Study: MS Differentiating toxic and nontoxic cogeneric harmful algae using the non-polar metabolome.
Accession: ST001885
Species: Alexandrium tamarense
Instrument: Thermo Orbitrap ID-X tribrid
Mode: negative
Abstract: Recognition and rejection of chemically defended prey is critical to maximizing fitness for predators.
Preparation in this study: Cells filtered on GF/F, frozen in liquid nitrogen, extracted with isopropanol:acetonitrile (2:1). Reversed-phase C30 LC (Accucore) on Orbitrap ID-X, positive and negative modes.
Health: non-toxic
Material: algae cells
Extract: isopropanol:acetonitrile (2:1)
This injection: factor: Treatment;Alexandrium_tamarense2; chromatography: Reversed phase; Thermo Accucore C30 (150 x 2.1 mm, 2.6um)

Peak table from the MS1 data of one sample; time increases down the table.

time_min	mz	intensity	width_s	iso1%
2.96	853.579	1.1e6	4	52
2.96	883.483	9.1e5	3	53
2.96	705.429	8.2e5	4	56
2.96	565.447	7.9e5	3	28
2.96	462.359	6.9e5	3	33
2.96	467.448	4.0e5	4	33
2.96	806.564	3.4e5	3	48
2.96	426.367	3.4e5	3	-
2.96	1255.670	3.3e5	3	57
2.96	623.452	2.8e5	4	-
2.96	806.470	2.2e5	3	-
2.96	409.369	2.1e5	4	-
2.96	643.436	1.7e5	2	-
2.97	827.496	9.5e5	4	43
2.97	665.417	4.8e5	4	46
2.97	814.548	4.4e5	4	58
2.97	691.479	3.6e5	7	46
2.97	667.396	2.4e5	4	-
2.97	930.476	2.0e5	3	-
2.97	525.490	1.8e5	6	-
2.98	696.506	1.1e6	4	46
2.98	537.490	1.0e6	9	37
2.98	953.473	8.3e5	3	54
2.98	856.485	2.1e5	3	-
2.99	668.511	1.0e6	4	41
2.99	465.396	8.5e5	9	25
2.99	1609.993	7.4e5	3	88
2.99	695.510	5.0e5	7	37
2.99	678.495	2.4e5	6	-
2.99	913.601	1.7e5	6	-
3.00	618.458	5.8e5	5	36
3.00	860.590	5.5e5	6	64
3.00	793.490	2.1e5	3	69
3.01	564.344	1.1e6	4	39
3.01	1631.980	9.2e5	4	114
3.01	1824.078	5.1e5	3	101
3.01	591.463	2.8e5	4	35
3.01	909.490	2.5e5	5	-
3.01	346.177	1.9e5	3	-
3.01	828.518	1.7e5	3	-
3.01	738.467	1.7e5	4	-
3.02	1732.013	9.2e5	3	110
3.02	589.447	3.9e5	3	39
3.02	741.495	3.8e5	6	52
3.02	651.484	3.5e5	6	51
3.02	835.501	2.0e5	4	-
3.02	1923.100	2.0e5	3	-
3.02	172.830	1.9e5	3	-
3.03	851.495	9.9e5	3	79
3.03	940.513	4.6e5	4	73
3.03	170.833	3.1e5	3	-
3.03	168.836	2.5e5	3	-
3.03	825.549	2.2e5	4	-
3.03	702.443	1.7e5	5	-
3.04	383.353	7.7e5	6	27
3.04	967.665	6.9e5	6	70
3.04	811.467	6.1e5	5	-
3.04	619.530	2.2e5	12	-
3.04	929.549	2.0e5	4	-
3.04	1772.116	1.8e5	3	78
3.04	957.636	1.8e5	4	79
3.04	771.484	1.6e5	3	-
3.06	837.585	3.3e5	3	47
3.06	683.474	3.2e5	4	43
3.06	897.570	2.6e5	9	-
3.06	881.510	2.0e5	4	54
3.06	1686.081	1.7e5	2	-
3.06	846.574	7.0e5	4	47
3.06	821.493	2.8e5	3	93
3.06	750.514	2.4e5	3	59
3.06	958.566	2.0e5	2	-
3.06	791.503	1.7e5	3	-
3.07	1093.617	1.0e6	4	56
3.07	764.436	7.5e5	4	46
3.07	931.689	7.1e5	4	58
3.07	505.333	3.9e5	4	37
3.07	883.483	3.3e5	3	64
3.07	802.548	3.3e5	3	51
3.07	797.452	2.7e5	3	-
3.08	567.499	9.6e5	5	34
3.08	781.478	8.1e5	4	43
3.08	672.497	2.9e5	4	61
3.08	832.513	2.9e5	4	42
3.08	715.455	2.9e5	4	53
3.08	623.525	2.7e5	12	-
3.08	612.430	2.2e5	4	-
3.08	499.320	2.2e5	3	-
3.08	619.436	2.0e5	4	-
3.08	502.355	2.0e5	2	-
3.08	611.377	1.9e5	4	-
3.08	929.473	1.8e5	3	-
3.08	641.463	1.8e5	3	-
3.09	158.975	1.1e6	4	-
3.09	1543.056	8.2e5	3	81
3.09	816.481	8.0e5	3	49
3.09	439.380	7.3e5	12	32
3.09	704.495	7.1e5	4	34
3.09	1687.092	3.8e5	3	106
3.09	283.265	3.1e5	4	-
3.09	805.467	2.3e5	2	-
3.09	384.190	2.2e5	4	-
3.09	159.975	1.8e5	4	-
3.09	653.573	1.7e5	5	-
3.10	669.404	8.9e5	4	52
3.10	855.595	7.4e5	4	54
3.10	760.455	3.7e5	3	52
3.10	791.511	3.0e5	8	60
3.10	702.472	2.5e5	4	50
3.10	678.495	2.4e5	4	-
3.10	607.411	2.2e5	3	-
3.10	1612.008	2.2e5	3	135
3.10	796.505	2.1e5	5	80
3.11	669.452	5.2e5	5	58
3.11	173.435	2.8e5	8	-
3.11	729.516	2.8e5	6	64
3.11	795.506	2.5e5	4	-
3.11	648.484	2.1e5	3	-
3.11	953.494	2.1e5	3	-
3.11	1587.064	2.0e5	3	126
3.11	664.451	2.0e5	7	-
3.11	301.217	1.8e5	2	-
3.12	788.486	6.6e5	4	-
3.12	896.517	4.0e5	3	71
3.12	1253.774	2.3e5	4	101
3.12	1592.020	2.2e5	3	75
3.12	717.495	1.9e5	8	-
3.13	1673.100	3.7e5	3	92
3.14	729.471	6.3e5	4	43
3.15	939.530	1.0e6	4	69
3.15	574.414	6.7e5	3	29
3.15	662.446	5.5e5	4	-
3.15	1032.599	2.5e5	4	-
3.15	170.833	2.4e5	3	-
3.15	1131.667	2.0e5	3	78
3.15	715.479	1.6e5	19	-
3.16	1055.596	5.4e5	4	72
3.16	541.370	4.1e5	3	40
3.16	231.932	2.5e5	9	-
3.17	1527.943	1.1e6	3	115
3.17	397.369	5.6e5	6	22
3.17	663.448	5.6e5	7	-
3.17	696.542	5.5e5	4	47
3.17	766.547	5.1e5	3	48
3.17	673.468	4.6e5	9	51
3.17	728.459	4.2e5	3	-
3.17	565.483	4.1e5	4	-
3.17	495.370	3.8e5	3	-
3.17	703.456	3.7e5	6	38
3.17	549.490	3.5e5	7	37
3.17	1253.825	3.1e5	2	86
3.17	605.398	2.8e5	8	51
3.17	647.453	2.7e5	4	34
3.17	579.382	2.6e5	3	-
3.17	665.536	2.5e5	3	-
3.17	733.574	2.3e5	3	-
3.17	755.532	1.8e5	2	-
3.17	735.615	1.8e5	8	-
3.17	633.546	1.7e5	4	-
3.17	705.567	1.7e5	4	-
3.17	621.437	1.7e5	3	-
3.18	641.478	1.1e6	3	43
3.18	664.479	7.6e5	4	43
3.18	479.448	7.3e5	4	34
3.18	579.499	6.8e5	4	-
3.18	741.495	6.3e5	4	53
3.18	831.455	6.0e5	3	49
3.18	686.477	5.3e5	3	54
3.18	711.505	5.3e5	4	50
3.18	493.427	4.5e5	3	-
3.18	885.537	4.0e5	3	67
3.18	950.529	4.0e5	2	53
3.18	665.572	3.3e5	4	46
3.18	692.421	3.3e5	3	-
3.18	481.427	3.0e5	4	-
3.18	454.399	3.0e5	4	-
3.18	619.530	2.8e5	4	40
3.18	577.483	2.8e5	4	38
3.18	769.464	2.6e5	4	-
3.18	423.385	2.6e5	3	-
3.18	1615.029	2.5e5	2	-
3.18	481.463	2.4e5	9	-
3.18	299.099	2.2e5	5	-
3.18	591.499	2.2e5	4	-
3.18	539.506	2.1e5	3	-
3.18	787.468	2.1e5	3	-
3.18	521.459	2.1e5	3	-
3.18	409.311	2.0e5	3	-
3.18	1583.982	2.0e5	2	96
3.18	482.430	1.9e5	3	-
3.18	948.606	1.9e5	3	-
3.18	768.527	1.8e5	3	-
3.18	793.620	1.8e5	4	-
3.18	624.529	1.8e5	4	-
3.18	553.449	1.7e5	7	-
3.18	1082.547	1.7e5	2	-
3.18	863.393	1.7e5	3	-
3.18	695.583	1.6e5	9	-
3.18	665.463	1.1e6	3	35
3.18	839.564	1.1e6	7	46
3.18	453.395	6.0e5	5	-
